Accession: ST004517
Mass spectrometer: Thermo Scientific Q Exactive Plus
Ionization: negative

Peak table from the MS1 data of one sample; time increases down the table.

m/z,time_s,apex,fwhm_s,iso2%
231.1352,82,2.5e5,4,-
383.1225,82,2.4e5,4,-
408.2142,82,2.2e5,5,-
264.0282,82,2.1e5,7,-
226.0723,82,1.8e5,5,-
248.0542,82,1.7e5,5,-
325.9971,82,1.7e5,5,-
183.0299,82,1.6e5,7,-
250.0584,82,1.5e5,3,-
163.0402,82,1.4e5,5,-
340.1403,82,1.3e5,4,-
360.1048,82,1.3e5,4,-
177.0769,82,1.2e5,4,-
334.0050,82,1.1e5,4,-
401.0612,82,9.8e4,4,-
596.1336,82,9.4e4,3,-
285.0730,82,8.8e5,4,-
203.1039,82,4.4e5,4,-
424.1463,82,3.5e5,6,-
165.0227,82,2.4e5,4,-
257.0781,82,1.7e5,7,-
325.0653,82,9.3e4,4,-
418.1105,83,8.1e5,6,4
174.0773,83,5.6e5,5,-
205.0718,83,3.5e5,5,-
247.0396,83,2.5e5,9,-
360.0716,83,2.2e5,4,-
223.0284,83,1.5e5,9,-
272.0891,83,1.1e5,7,-
270.1098,83,9.0e4,4,-
344.0989,84,2.4e5,8,-
238.0723,84,2.1e5,6,-
305.0449,84,1.2e5,5,-
219.0775,85,1.1e5,5,-
230.1147,86,2.4e5,5,-
254.0704,86,1.1e5,6,-
231.0148,86,9.8e4,3,-
179.0020,86,5.3e5,5,4
241.0832,86,2.8e5,4,-
244.1303,86,1.7e5,4,-
346.1620,86,1.5e5,5,-
240.0879,86,1.0e5,4,-
164.0718,87,5.0e5,26,-
187.1089,87,4.2e5,6,-
131.0350,87,2.3e5,16,-
292.1039,88,5.9e5,5,-
187.0249,88,4.9e5,6,-
282.0844,88,5.1e5,4,-
99.0088,88,1.7e5,6,-
355.0994,88,1.5e5,4,-
232.0827,88,1.3e5,6,-
273.0730,89,7.0e5,5,-
102.0560,89,5.5e5,5,-
227.0675,89,5.2e5,5,-
145.0619,89,4.5e5,5,-
246.0620,89,2.3e5,5,-
142.0510,89,2.0e5,6,-
267.0736,89,7.3e5,5,3
290.0631,89,3.0e5,5,-
222.0409,89,2.6e5,5,-
360.1413,89,9.9e4,7,-
218.0671,90,5.5e5,4,-
217.1194,91,6.9e5,5,-
733.2773,91,4.7e5,5,9
332.1465,91,3.0e5,6,-
200.0566,91,2.3e5,6,-
237.0076,92,5.1e5,11,-
185.0093,92,2.9e5,5,-
231.0988,93,4.6e5,5,-
259.0937,93,1.3e5,6,-
188.0930,93,1.0e5,5,-
213.0882,93,9.8e4,8,-
211.0250,94,1.4e5,6,-
502.1793,94,1.3e5,5,-
298.0392,94,9.4e4,5,-
292.1404,95,2.6e5,11,-
308.1101,95,1.3e5,5,-
147.0663,95,4.9e5,13,-
827.3280,95,2.0e5,12,12
241.0720,95,1.2e5,6,-
275.0232,95,9.5e4,5,-
233.0668,96,1.6e5,5,-
207.0875,96,1.3e5,12,-
255.0513,96,1.3e5,40,18
259.1300,97,8.7e5,6,-
276.0177,97,4.1e5,15,-
157.0507,97,3.5e5,18,-
218.1035,97,3.2e5,40,-
361.1069,97,2.8e5,6,21
284.0256,97,2.2e5,15,9
338.1181,97,1.8e5,9,-
281.0991,97,1.6e5,8,-
216.0337,97,1.4e5,5,-
382.1080,97,1.4e5,5,-
198.0747,97,1.2e5,8,-
369.1148,97,1.2e5,6,-
406.1045,97,9.1e4,7,-
181.0369,98,4.2e5,5,4
153.0323,98,4.1e5,4,-
216.0878,98,2.1e5,8,-
302.1359,98,1.6e5,10,-
214.0723,98,1.5e5,6,-
230.0129,98,1.1e5,8,-
374.1095,98,9.5e4,30,-
266.0896,98,6.1e5,5,-
345.1416,98,1.3e5,5,-
125.0357,99,6.4e5,7,-
235.0726,100,9.2e4,7,-
194.0494,101,1.1e5,9,-
251.0788,102,8.4e5,6,-
273.1458,102,8.1e5,30,1
117.0194,102,7.0e5,3,-
144.0667,102,3.5e5,12,-
223.0284,102,1.7e5,8,-
186.0773,102,1.1e5,9,-
180.0529,103,7.5e5,7,-
182.0461,104,6.8e5,8,-
213.1247,104,9.5e4,7,-
212.0566,105,1.9e5,14,-
204.0879,105,1.2e5,5,-
138.0198,105,3.3e5,9,-
170.0460,105,9.8e4,8,-
733.2775,106,3.4e5,6,8
188.0930,106,1.5e5,5,-
159.0664,107,4.5e5,6,-
145.0507,107,1.1e5,9,-
184.0617,108,1.9e5,7,-
231.0888,108,1.1e5,6,-
163.0613,109,3.9e5,4,-
163.0613,110,4.1e5,3,-
167.0351,111,3.0e5,6,-
277.0866,111,1.3e5,6,-
254.0672,111,1.1e5,7,-
183.0300,113,2.2e5,7,-
359.1574,113,1.3e5,16,-
346.1257,113,1.2e5,7,-
319.0461,114,1.0e5,7,-
315.1452,116,9.6e4,6,-
211.0726,117,1.7e5,8,-
201.1246,117,1.4e5,7,-
171.0664,117,1.1e5,9,-
206.0459,120,1.2e5,70,-
243.0512,123,9.6e4,9,-
202.0723,123,8.6e5,7,-
239.0676,123,5.8e5,8,2
147.0664,123,2.9e5,7,-
288.1203,123,1.1e5,8,-
147.0664,126,4.8e5,4,-
665.2510,127,5.0e5,9,8
335.0652,127,3.4e5,7,-
189.0407,127,1.0e5,8,-
648.2007,128,3.5e5,8,7
302.1359,131,1.8e5,8,-
332.1465,131,1.8e5,8,-
179.0385,131,2.3e5,8,4
131.0350,133,6.0e5,8,-
205.0354,133,5.9e5,7,-
230.0671,133,1.4e5,10,-
188.0929,133,9.2e4,8,-
135.0452,135,2.1e5,9,-
424.1463,135,2.4e5,33,-
765.2452,136,3.5e5,5,16
480.0857,136,1.9e5,7,-
445.1035,136,4.5e5,7,3
482.0328,136,1.3e5,7,12
230.9970,137,2.2e5,71,-
503.1984,137,1.3e5,32,-
215.1402,138,3.4e5,7,-
164.0718,139,4.1e5,4,-
165.0418,139,4.6e5,9,-
245.1145,141,2.8e5,7,-
253.0833,142,4.2e5,8,-
360.1415,143,3.8e5,9,3
492.1839,144,9.6e4,7,-
165.0419,144,7.5e5,6,-
218.0131,144,9.2e4,7,-
88.9881,145,8.1e5,8,-
309.1095,145,2.5e5,8,-
88.0040,145,1.1e5,166,-
222.0410,148,9.1e4,7,-
115.0401,148,7.6e5,9,-
277.0866,149,1.5e5,7,-
144.0667,149,1.5e5,10,-
302.1359,149,9.9e4,13,-
89.0244,150,7.6e5,17,-
183.0300,150,4.9e5,7,-
88.9881,151,8.0e5,4,-
191.0562,151,2.6e5,7,-
117.0557,152,2.3e5,16,-
307.0825,155,9.3e4,8,-
304.0787,157,8.3e5,8,2
241.0831,157,5.2e5,10,2
173.0819,158,2.6e5,8,-
232.0592,161,3.2e5,14,-
147.0452,161,2.9e5,10,-
310.0021,161,2.9e5,20,-
146.9660,161,2.6e5,90,-
218.0129,161,1.4e5,6,-
312.0950,161,1.0e5,8,-
429.0753,162,2.2e5,10,-
318.0099,162,1.8e5,18,-
164.0661,162,1.2e5,5,-
382.1079,164,3.1e5,9,-
338.1181,165,9.1e5,9,5
217.1194,165,1.6e5,8,-
374.1569,170,1.9e5,16,-
89.0244,172,7.1e5,6,-
213.0882,174,2.5e5,9,-
89.0245,174,7.3e5,3,-
244.1304,175,1.5e5,8,-
88.9881,177,6.7e5,2,-
201.1247,180,1.8e5,8,-
152.0354,180,9.2e4,9,-
303.1022,181,9.3e4,9,6
203.0828,181,1.5e5,91,-
88.9881,182,7.1e5,2,-
158.0823,182,3.0e5,12,-
346.1622,183,9.2e4,9,-
88.9880,184,7.0e5,7,-
89.0244,185,7.3e5,13,-
131.0350,185,6.5e5,8,-
309.1093,187,1.1e5,9,-
183.0300,189,1.1e5,12,-
207.9313,190,2.4e5,226,-
226.0358,190,1.6e5,8,-
225.0882,191,4.3e5,10,-
153.0194,191,2.5e5,9,-
89.0244,191,7.2e5,3,-
88.9880,192,7.0e5,7,-
231.1351,192,2.8e5,8,-
217.1194,192,2.4e5,7,-
146.9387,197,2.2e5,163,-
156.0667,197,1.3e5,35,-
198.9365,197,5.0e5,228,-
244.1304,198,1.1e5,7,-
88.9880,199,6.8e5,6,-
288.0726,199,2.9e5,44,-
179.0351,199,1.1e5,27,-
89.0244,200,7.4e5,5,-
245.1144,200,3.4e5,9,-
190.9286,201,3.3e5,166,-
281.0991,203,4.1e5,9,2
96.9696,205,2.4e5,38,-
258.1461,207,1.2e5,8,-
256.0764,208,2.1e5,8,5
241.8991,208,1.5e5,57,-
212.0501,208,1.3e5,8,6
88.9882,209,5.6e5,2,-
207.0875,210,4.3e5,9,2
214.8802,210,1.5e5,56,-
88.9880,210,6.4e5,14,-
235.9263,210,2.4e5,229,-
89.0244,211,7.1e5,6,-
316.1514,214,2.2e5,9,-
179.0384,214,1.2e5,7,4
89.0244,216,7.6e5,4,-
629.1833,217,1.0e5,6,6
255.0512,218,6.9e5,6,-
240.0515,218,4.0e5,6,-
201.1246,218,3.1e5,6,-
261.0075,218,2.6e5,6,4
358.1509,219,1.5e5,6,-
254.0608,220,1.3e5,10,-
187.1090,221,4.6e5,7,-
346.1621,222,2.8e5,7,3
231.1352,222,2.0e5,7,-
323.0379,227,1.3e5,6,9
401.1138,227,1.0e5,6,-
409.1553,227,1.0e5,6,-
453.1451,228,1.6e5,5,-
227.1039,229,2.0e5,7,-
330.1673,229,1.1e5,6,-
245.1144,230,7.9e5,6,-
665.2511,230,9.7e4,11,-
141.0558,231,1.3e5,7,-
153.0194,231,4.5e5,10,-
89.0244,232,7.5e5,3,-
510.2029,233,1.3e5,5,-
160.0405,233,1.0e5,6,-
153.0194,234,8.6e5,4,1
89.0244,234,7.4e5,5,-
112.9856,234,5.4e5,155,-
236.0566,234,1.2e5,6,-
109.0294,234,1.1e5,6,-
316.1514,235,3.6e5,6,2
277.1194,236,4.8e5,7,-
359.1573,236,9.8e4,6,-
165.0306,237,3.4e5,4,-
89.0245,238,7.0e5,2,-
277.0024,238,1.5e5,5,-
89.0244,241,6.9e5,4,-
198.0409,241,1.1e5,4,-
184.0616,241,3.2e5,6,-
188.9864,241,1.2e5,6,-
88.9881,242,2.8e5,21,-
357.0762,242,1.2e5,10,-
229.1558,243,4.4e5,4,-
231.1351,243,2.6e5,6,-
167.0350,244,2.8e5,5,-
313.1295,244,1.6e5,4,-
253.1195,245,9.7e5,4,1
333.0617,246,9.8e4,5,-
96.9696,247,2.0e5,156,-
373.1729,247,1.6e5,9,-
323.1170,248,9.2e4,4,-
145.0507,251,2.6e5,5,-
360.1415,253,3.7e5,4,3
401.1138,253,3.3e5,4,-
176.0388,254,2.8e5,6,5
161.0820,256,3.8e5,8,-
454.1944,257,1.3e5,4,-
329.1832,257,9.5e4,5,-
316.1515,258,2.5e5,5,-
353.0881,262,1.3e5,4,-
707.1832,262,1.2e5,4,-
229.1558,264,7.6e5,5,-
143.0714,264,3.4e5,6,-
310.0062,264,1.1e5,6,-
254.0671,265,5.7e5,4,-
472.1586,265,3.5e5,4,-
632.1765,265,2.3e5,4,-
213.0341,265,6.5e5,4,4
344.1827,265,2.4e5,4,-
302.1358,266,2.3e5,3,-
123.0451,267,6.9e5,4,-
315.0657,267,1.7e5,3,-
791.2593,267,1.2e5,3,-
275.0232,267,9.4e4,4,-
259.1300,268,5.6e5,3,-
321.0616,268,4.4e5,4,-
189.0770,268,3.4e5,3,-
237.0769,268,2.1e5,5,-
175.0613,269,1.9e5,6,-
346.1621,269,1.8e5,4,-
221.0933,269,1.3e5,5,-
204.0303,270,6.3e5,4,-
310.0934,270,1.8e5,4,-
232.1192,270,1.3e5,4,-
629.1835,271,7.3e5,3,7
112.9856,271,5.6e5,15,-
316.1514,271,3.7e5,4,-
407.1724,272,8.4e5,3,-
474.1728,272,2.8e5,3,-
271.0702,272,2.6e5,7,-
249.0882,272,1.8e5,4,-
429.1540,272,1.4e5,3,-
116.0505,272,1.3e5,4,-
349.0130,272,1.2e5,8,13
409.1552,272,1.0e5,3,-
385.1406,272,1.2e5,4,-
89.0245,273,7.9e5,174,-
330.1671,273,8.7e5,4,-
230.9969,273,5.3e5,4,4
236.0565,273,2.9e5,4,-
321.0981,273,1.1e5,3,-
112.9856,274,5.4e5,18,-
363.1086,274,4.9e5,3,-
135.0452,274,3.6e5,4,-
163.0401,274,3.5e5,4,-
353.0878,274,1.5e5,5,-
266.0283,274,1.5e5,5,-
228.1434,274,1.5e5,10,-
385.0906,274,1.3e5,3,-
533.1301,274,7.1e5,6,5
205.0718,274,4.3e5,5,-
249.0381,274,1.9e5,4,-
280.9755,274,8.9e4,4,-
172.9914,275,5.8e5,5,5
286.0028,275,1.2e5,4,-
380.1463,275,1.1e5,3,-
293.1508,275,9.9e4,4,-
388.1726,276,4.7e5,4,2
235.1089,276,1.4e5,4,-
305.1066,276,1.3e5,3,-
285.0617,276,1.8e5,3,-
310.0504,276,1.6e5,4,-
374.1569,277,5.7e5,4,2
333.1921,277,1.3e5,3,-
389.0727,277,9.0e4,4,-
221.0682,278,2.1e5,4,-
295.0394,279,7.1e5,4,5
279.0988,280,2.2e5,4,-
225.0770,281,5.1e5,4,-
123.0452,281,2.9e5,4,-
316.1514,281,2.4e5,3,-
163.0766,281,1.1e5,4,-
324.0231,281,4.5e5,3,8
291.0988,281,2.4e5,3,14
387.0189,281,8.9e4,3,-
158.0823,282,4.2e5,4,-
405.1415,282,1.3e5,3,13
305.0338,282,5.9e5,4,4
259.1300,283,7.8e5,4,-
445.1941,283,1.0e5,4,-
186.0232,284,1.4e5,4,-
181.0145,284,1.2e5,5,-
589.2266,284,9.5e4,4,-
388.1728,285,5.2e5,3,2
315.0660,285,2.0e5,3,-
190.0546,285,3.9e5,5,5
